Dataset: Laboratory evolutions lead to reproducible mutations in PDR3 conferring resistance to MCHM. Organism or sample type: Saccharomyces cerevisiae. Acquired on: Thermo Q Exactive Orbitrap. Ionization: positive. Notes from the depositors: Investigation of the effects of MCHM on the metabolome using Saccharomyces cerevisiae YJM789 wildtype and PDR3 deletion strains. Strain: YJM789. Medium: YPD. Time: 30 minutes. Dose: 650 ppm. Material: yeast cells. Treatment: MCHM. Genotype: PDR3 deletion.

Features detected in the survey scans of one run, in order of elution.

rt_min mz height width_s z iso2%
1.36 203.053 5.0e5 6 - -
1.36 98.513 4.5e5 18 - -
1.36 85.029 4.4e5 4 - -
1.36 218.103 3.7e5 4 - -
1.36 160.524 2.8e5 11 - -
1.36 344.255 2.2e5 7 - -
1.36 185.989 1.9e5 3 - -
1.36 181.038 1.8e5 7 - -
1.36 172.957 1.7e5 23 - -
1.37 274.140 6.3e5 5 - -
1.37 115.076 2.6e5 5 - -
1.37 159.025 2.6e5 9 - -
1.37 391.284 2.1e5 17 - -
1.37 173.092 1.9e5 8 - -
1.39 319.060 1.9e6 3 - -
1.39 236.163 7.8e5 3 - -
1.39 244.177 6.9e5 4 - -
1.39 299.160 6.8e5 3 - -
1.39 384.224 6.3e5 3 - -
1.39 221.186 6.2e5 3 - -
1.40 229.166 2.2e6 5 - -
1.40 306.081 2.0e6 3 - -
1.40 114.062 9.7e5 8 - -
1.40 83.059 8.0e5 14 - -
1.40 158.060 6.6e5 9 - -
1.40 158.040 6.6e5 4 - -
1.40 110.522 5.9e5 4 - -
1.40 318.181 5.9e5 2 - -
1.40 232.143 5.4e5 6 - -
1.40 261.170 5.4e5 15 - -
1.40 342.239 4.5e5 2 - -
1.40 114.517 3.7e5 12 - -
1.40 248.174 3.1e5 3 - -
1.40 186.088 2.3e5 5 - -
1.40 168.066 2.1e5 14 - -
1.40 213.149 1.9e5 15 - -
1.42 322.055 7.0e5 3 - -
1.42 638.315 6.8e5 3 - -
1.42 190.108 4.8e5 3 - -
1.42 155.082 4.3e5 17 - -
1.42 109.023 3.6e5 18 - -
1.43 499.215 2.8e6 4 - -
1.43 144.066 2.2e6 8 - -
1.43 145.050 1.3e6 3 - -
1.43 204.087 8.8e5 10 - -
1.43 127.039 5.9e5 9 - -
1.43 163.060 5.2e5 2 - -
1.43 177.135 4.1e5 10 - -
1.43 404.133 3.8e5 5 - -
1.44 228.122 2.8e6 3 - -
1.44 351.176 2.2e6 3 - -
1.44 107.050 2.1e6 3 - -
1.44 91.055 1.9e6 4 - -
1.44 77.039 1.7e6 3 - -
1.44 75.032 1.4e6 4 - -
1.44 162.059 1.4e6 3 - -
1.44 743.277 6.2e5 7 - -
1.44 73.029 6.1e5 3 - -
1.44 104.062 5.7e5 3 - -
1.44 253.127 3.9e5 6 - -
1.46 328.223 1.6e6 3 - -
1.46 57.022 1.3e6 4 - -
1.46 244.129 5.4e5 4 - -
1.46 74.024 5.1e5 7 - -
1.46 55.019 4.6e5 3 - -
1.46 87.094 4.3e5 5 - -
1.47 148.097 2.8e6 3 - -
1.47 69.071 2.3e6 3 - -
1.47 312.192 1.9e6 3 - -
1.47 115.076 7.1e5 3 - -
1.47 234.149 4.6e5 4 - -
1.47 156.077 4.4e5 6 - -
1.47 130.159 4.1e5 5 - -
1.48 146.060 2.0e6 5 - -
1.48 182.985 1.3e6 9 - -
1.48 130.065 7.3e5 3 - -
1.48 181.097 6.3e5 3 - -
1.48 304.300 4.0e5 5 - -
1.50 72.081 2.2e6 3 - -
1.50 140.082 1.8e6 4 - -
1.50 154.020 1.5e6 3 - -
1.50 200.069 1.1e6 2 - -
1.50 286.176 8.6e5 3 - -
1.50 179.028 6.6e5 5 - -
1.50 84.912 5.9e5 7 - -
1.50 171.186 5.1e5 12 - -
1.50 159.077 4.6e5 4 - -
1.50 75.101 1.7e5 6 - -
1.51 196.049 1.4e6 2 - -
1.51 151.058 1.2e6 2 - -
1.51 56.050 1.1e6 12 - -
1.51 182.082 1.0e6 2 - -
1.51 143.082 8.5e5 2 - -
1.51 61.011 8.0e5 2 - -
1.51 102.056 7.3e5 3 - -
1.51 326.148 6.5e5 4 - -
1.51 337.161 3.6e5 2 - -
1.51 409.921 2.1e5 3 - -
1.51 325.959 1.9e5 4 - -
1.52 288.192 2.6e6 4 1 -
1.52 176.092 2.6e6 3 - -
1.52 309.932 2.2e6 3 - -
1.52 117.068 1.4e6 3 - -
1.52 275.944 1.3e6 2 - -
1.52 157.097 1.1e6 4 - -
1.52 176.009 1.1e6 3 - -
1.52 227.969 9.7e5 3 - -
1.52 193.981 9.6e5 2 - -
1.52 423.200 8.7e5 4 - -
1.52 477.854 4.9e5 2 - -
1.52 461.156 4.1e5 3 - -
1.52 217.119 3.3e5 3 - -
1.52 561.815 2.7e5 3 - -
1.52 258.900 1.6e5 5 - -
1.54 55.055 1.4e6 3 - -
1.54 211.119 1.4e6 4 - -
1.54 178.024 1.4e6 3 - -
1.54 96.081 9.1e5 3 - -
1.54 112.896 9.0e5 10 - -
1.54 195.996 9.0e5 3 - -
1.54 277.959 8.2e5 3 - -
1.54 58.066 8.0e5 4 - -
1.54 83.058 5.7e5 6 - -
1.54 139.915 5.4e5 10 - -
1.54 276.872 5.1e5 6 - -
1.54 280.819 4.2e5 6 - -
1.54 114.893 3.1e5 9 - -
1.54 183.113 3.0e5 6 - -
1.54 145.050 2.9e5 3 - -
1.54 90.092 2.4e5 5 - -
1.54 282.816 1.4e5 7 - -
1.55 312.132 2.1e6 2 - -
1.55 274.873 1.8e6 7 - -
1.55 148.097 1.1e6 3 - -
1.55 190.912 1.0e6 6 - -
1.55 350.088 9.0e5 2 - -
1.55 358.835 6.9e5 6 - -
1.55 237.087 6.1e5 6 - -
1.55 297.004 5.8e5 3 - -
1.55 434.050 5.6e5 2 - -
1.55 148.043 5.3e5 5 - -
1.55 442.796 5.0e5 6 - -
1.55 526.758 4.6e5 5 - -
1.55 165.114 4.0e5 5 - -
1.55 83.050 3.5e5 14 - -
1.55 383.229 2.8e5 4 - -
1.55 194.855 2.7e5 10 - -
1.55 212.852 2.4e5 8 - -
1.55 256.982 2.4e5 7 - -
1.55 610.719 2.2e5 3 - -
1.55 444.794 2.0e5 4 - -
1.55 305.136 1.2e5 6 - -
1.56 432.958 1.8e6 2 - -
1.56 188.033 1.2e6 2 - -
1.56 350.995 1.1e6 2 - -
1.56 544.730 9.8e5 5 - -
1.56 171.113 8.0e5 4 - -
1.56 626.693 8.0e5 5 - -
1.56 294.843 5.5e5 6 - -
1.56 628.692 4.6e5 4 - -
1.56 80.987 4.3e5 7 - -
1.56 121.017 3.9e5 6 - -
1.56 210.882 3.0e5 6 - -
1.56 462.766 2.5e5 3 - -
1.56 712.652 2.1e5 3 - -
1.56 126.921 1.7e5 6 - -
1.58 286.176 2.6e6 5 1 -
1.58 116.082 2.2e6 3 - -
1.58 542.732 1.9e6 5 - -
1.58 376.807 1.2e6 6 - -
1.58 267.134 1.1e6 2 - -
1.58 79.993 7.0e5 6 - -
1.58 324.132 6.1e5 4 - -
1.58 362.088 3.7e5 3 - -
1.58 380.765 3.6e5 6 - -
1.58 710.654 3.6e5 3 - -
1.58 123.928 3.5e5 6 - -
1.58 79.994 3.1e5 5 - -
1.58 79.980 2.7e5 6 - -
1.58 306.147 2.5e5 6 - -
1.58 374.229 2.2e5 3 - -
1.58 393.023 2.2e5 4 - -
1.58 109.917 2.1e5 7 - -
1.58 80.001 2.1e5 6 - -
1.58 347.183 1.8e5 7 - -
1.58 378.805 1.8e5 3 - -
1.58 446.049 1.3e5 3 - -
1.58 192.910 1.1e5 5 - -
1.59 212.843 1.9e6 9 - -
1.59 170.033 1.0e6 2 - -
1.59 371.229 8.4e5 3 - -
1.59 296.804 5.3e5 8 - -
1.59 309.062 4.7e5 5 - -
1.59 214.841 3.6e5 9 - -
1.59 409.184 3.4e5 3 - -
1.59 159.092 2.5e5 6 - -
1.59 359.229 2.3e5 11 - -
1.59 223.876 2.1e5 7 - -
1.59 464.726 1.9e5 4 - -
1.59 320.161 1.9e5 3 - -
1.59 255.134 1.8e5 3 - -
1.59 298.802 1.3e5 5 - -
1.59 548.688 1.2e5 3 - -
1.60 341.955 2.4e6 2 - -
1.60 425.916 1.9e6 2 - -
1.60 509.878 7.8e5 2 - -
1.60 58.066 7.5e5 3 - -
1.60 453.167 7.1e5 13 1 -
1.60 86.061 6.3e5 2 - -
1.60 332.218 5.0e5 4 - -
1.60 277.105 4.6e5 9 - -
1.60 401.266 4.1e5 11 - -
1.60 387.271 4.1e5 3 - -
1.60 385.271 3.5e5 10 1 -
1.60 127.051 2.9e5 3 - -
1.60 308.148 2.6e5 3 - -
1.60 189.053 2.5e5 10 - -
1.60 289.141 2.2e5 10 - -
1.60 231.100 1.7e5 6 - -
1.60 365.157 1.5e5 9 - -
1.60 299.126 1.2e5 4 - -
1.62 251.150 2.0e6 3 1 -
1.62 176.071 1.6e6 3 - -
1.62 147.044 1.4e6 3 - -
1.62 119.050 1.3e6 3 - -
1.62 357.240 1.1e6 11 1 -
1.62 154.098 8.8e5 4 - -
1.62 262.119 8.2e5 3 - -
1.62 242.019 7.4e5 3 - -
1.62 130.065 6.9e5 4 - -
1.62 183.078 4.8e5 3 - -
1.62 327.121 2.9e5 9 - -
1.62 176.885 2.9e5 10 - -
1.62 489.933 1.3e5 3 - -
1.62 371.220 1.2e5 8 - -
1.62 367.152 1.1e5 6 - -
1.62 489.319 1.0e5 5 - -
1.62 295.094 9.6e4 6 - -
1.63 330.060 2.1e6 6 1 -
1.63 174.887 1.9e6 10 - -
1.63 360.213 1.5e6 4 - -
1.63 348.072 4.1e5 3 - -
1.63 243.134 3.9e5 6 - -
1.63 421.967 2.7e5 3 - -
1.63 174.896 2.6e5 10 - -
1.63 368.016 1.9e5 3 - -
1.63 145.170 1.8e5 14 - -
1.63 297.110 1.7e5 10 - -
1.63 339.121 1.6e5 7 - -
1.64 279.134 1.9e6 3 1 -
1.64 117.103 1.7e6 3 - -
1.64 298.117 1.6e6 3 - -
1.64 577.275 1.5e6 3 - -
1.64 615.231 1.3e6 3 - -
1.64 157.097 1.1e6 3 - -
1.64 310.117 1.0e6 3 - -
1.64 295.129 7.5e5 4 - -
1.64 131.534 7.0e5 4 - -
1.64 384.011 6.4e5 3 - -
1.64 344.182 5.9e5 4 - -
1.64 318.203 5.3e5 4 - -
1.64 336.072 5.0e5 3 - -
1.64 345.213 4.9e5 3 - -
1.64 122.027 4.7e5 3 - -
1.64 100.076 4.6e5 3 - -
1.64 337.056 4.2e5 3 - -
1.64 299.101 3.9e5 3 - -
1.64 323.041 3.8e5 3 - -
1.64 130.534 3.2e5 8 - -
1.64 190.013 2.4e5 3 - -
1.64 294.145 2.4e5 4 - -
1.64 402.270 1.2e5 7 - -
1.64 547.399 1.2e5 11 - -
1.66 346.198 2.7e6 3 - -
1.66 346.055 2.3e6 4 1 -
1.66 237.087 1.2e6 4 - -
1.66 159.124 9.8e5 2 - -
1.66 227.139 9.3e5 4 - -
1.66 165.114 8.5e5 3 - -
1.66 89.507 4.5e5 5 - -
1.66 311.148 4.4e5 3 - -
1.66 110.522 3.8e5 6 - -
1.66 118.123 3.7e5 47 - -
1.66 124.040 3.3e5 3 - -
1.66 152.057 2.9e5 4 - -
1.66 109.023 2.8e5 10 - -
1.66 345.131 2.7e5 5 - -
1.66 441.189 2.6e5 11 - -
1.66 155.082 2.4e5 8 - -
1.66 201.124 2.3e5 3 - -
1.66 541.278 2.0e5 6 - -
1.66 330.202 1.8e5 7 - -
1.66 224.012 1.5e5 8 - -
1.66 88.040 1.2e5 10 - -
1.66 127.098 1.2e5 5 - -
1.66 411.142 1.1e5 7 - -
1.66 411.178 9.1e4 5 - -
1.67 253.118 2.4e6 3 - -
1.67 395.169 1.2e6 3 - -
1.67 357.214 1.1e6 4 - -
1.67 369.154 7.5e5 4 - -
1.67 128.082 5.8e5 4 - -
1.67 257.150 4.8e5 5 - -
1.67 215.093 4.0e5 6 - -
1.67 134.018 3.4e5 5 - -
1.67 196.869 2.2e5 11 - -
1.67 380.337 1.5e5 6 - -
1.68 149.993 2.7e6 3 - -
1.68 331.198 1.2e6 3 - -
1.68 154.072 1.2e6 2 - -
1.68 148.060 6.9e5 7 - -
1.68 331.177 6.0e5 2 - -
1.68 158.913 4.6e5 4 - -
1.68 95.061 2.0e5 18 - -
1.68 195.123 1.2e5 6 - -
1.70 202.007 2.4e6 2 - -
1.70 525.304 2.1e6 4 1 -
1.70 326.133 1.6e6 2 - -
1.70 242.926 1.5e6 4 - -
1.70 175.046 1.3e6 2 - -
1.70 140.068 1.2e6 7 - -
1.70 381.024 1.0e6 2 - -
1.70 449.011 9.6e5 2 - -
1.70 348.115 8.5e5 2 - -
1.70 237.135 7.9e5 6 - -
1.70 106.951 5.9e5 4 - -
1.70 370.096 5.5e5 2 - -
1.70 174.938 4.8e5 4 - -
1.70 229.118 3.8e5 5 - -
1.70 310.913 3.3e5 4 - -
1.70 368.037 2.6e5 4 - -
1.70 316.187 2.3e5 10 - -
1.70 141.114 2.3e5 14 - -
1.70 373.256 1.9e5 4 - -
1.70 274.078 1.7e5 3 - -
1.70 364.342 1.3e5 7 - -
1.71 164.921 2.3e6 5 - -
1.71 337.981 2.3e6 3 - -
1.71 362.927 2.1e6 4 - -
1.71 405.969 1.7e6 5 - -
1.71 183.965 1.3e6 7 - -
1.71 232.908 1.2e6 4 - -
1.71 230.114 1.0e6 4 - -
1.71 326.705 1.0e6 3 - -
1.71 473.956 9.4e5 3 - -
1.71 290.109 8.8e5 4 - -
1.71 300.896 6.9e5 4 - -
1.71 65.014 6.6e5 8 - -
1.71 280.129 6.2e5 4 - -
1.71 541.944 5.1e5 3 - -
1.71 106.040 4.8e5 5 - -
1.71 231.072 4.6e5 3 - -
1.71 164.930 3.9e5 4 - -
1.71 216.923 3.5e5 4 - -
1.71 162.050 3.3e5 4 - -
1.71 318.130 3.1e5 3 - -
1.71 378.901 3.0e5 4 - -
1.71 199.991 2.7e5 3 - -
1.71 205.947 2.5e5 4 - -
1.71 159.968 2.3e5 3 - -
1.71 437.193 1.8e5 6 - -
1.71 91.981 1.7e5 3 - -
1.71 367.046 1.7e5 4 - -
1.71 313.075 1.7e5 3 - -
1.71 436.870 1.5e5 3 - -
1.71 295.152 1.4e5 4 - -
1.71 210.051 1.3e5 3 - -
1.71 160.035 1.3e5 3 - -
1.72 276.143 2.6e6 4 1 -
1.72 268.127 1.9e6 5 1 -
1.72 255.158 1.6e6 4 - -
1.72 276.171 1.6e6 3 - -
1.72 242.161 1.5e6 4 - -
1.72 387.162 1.4e6 3 - -
1.72 371.240 1.2e6 4 - -
1.72 332.182 1.1e6 4 - -
1.72 430.914 9.1e5 3 - -
1.72 263.098 7.2e5 3 - -
1.72 291.093 7.2e5 4 - -
1.72 195.113 5.7e5 4 - -
1.72 358.096 5.2e5 3 - -
1.72 498.902 4.6e5 3 - -
1.72 385.293 4.0e5 8 - -
1.72 299.059 3.7e5 4 - -
1.72 345.213 3.6e5 4 - -
1.72 369.298 3.6e5 10 - -
1.72 261.131 3.6e5 10 - -
1.72 368.883 3.4e5 4 - -
1.72 80.949 2.2e5 4 - -
1.72 90.976 2.2e5 4 - -
1.72 260.143 2.0e5 4 - -
1.72 243.942 2.0e5 3 - -
1.72 304.187 1.9e5 3 - -
1.72 328.139 1.4e5 6 - -
1.72 253.141 1.4e5 3 - -
1.72 78.032 1.3e5 5 - -
1.74 142.939 1.7e6 7 - -
1.74 340.148 1.1e6 3 - -
1.74 341.266 1.0e6 10 1 -
1.74 217.105 6.5e5 7 - -
